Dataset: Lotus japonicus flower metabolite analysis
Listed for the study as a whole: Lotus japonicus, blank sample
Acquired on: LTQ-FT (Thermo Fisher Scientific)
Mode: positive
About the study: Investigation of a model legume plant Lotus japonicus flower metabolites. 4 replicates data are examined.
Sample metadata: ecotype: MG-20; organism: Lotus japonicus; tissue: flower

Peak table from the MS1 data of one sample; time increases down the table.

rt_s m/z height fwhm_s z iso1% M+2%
420 428.037 1.2e4 10 - - -
420 275.103 8.2e3 5 - - -
422 330.140 5.3e3 15 - - -
422 584.204 4.5e3 7 - - -
423 204.087 5.8e3 8 - - -
424 295.268 8.6e3 30 - - -
424 247.041 1.0e4 4 - - -
424 490.177 1.7e4 10 - - -
424 684.258 6.2e3 13 - - -
425 293.064 5.7e3 6 - - -
425 392.289 2.2e3 3 - - -
426 457.117 8.8e3 6 - - -
427 443.138 1.7e4 6 - - -
427 459.102 1.1e4 7 - - -
427 438.183 8.2e3 5 - - -
429 324.207 7.1e3 2 - - -
429 742.264 5.4e3 5 - - -
431 294.259 2.1e3 4 - - -
434 238.038 3.3e3 4 - - -
435 332.155 1.1e4 4 - - -
435 489.113 7.2e3 4 - - -
436 800.270 9.7e3 9 - - -
437 744.086 1.6e4 6 - - -
437 274.140 1.6e4 5 - - -
437 210.061 1.4e4 4 - - -
438 492.193 9.6e3 5 - - -
438 256.082 9.1e3 4 - - -
439 391.285 1.0e4 322 - - -
440 414.161 1.3e4 5 - - -
442 294.259 3.4e3 6 - - -
445 440.177 1.3e4 9 - - -
446 312.166 7.2e3 6 - - -
447 324.238 5.0e3 6 - - -
448 366.285 1.5e4 9 - - -
448 310.113 4.3e3 7 - - -
448 229.145 7.7e3 2 - - -
450 271.188 3.2e3 7 - - -
452 356.119 4.1e3 11 - - -
453 365.108 9.7e3 2 - - -
453 229.143 1.3e3 4 - - -
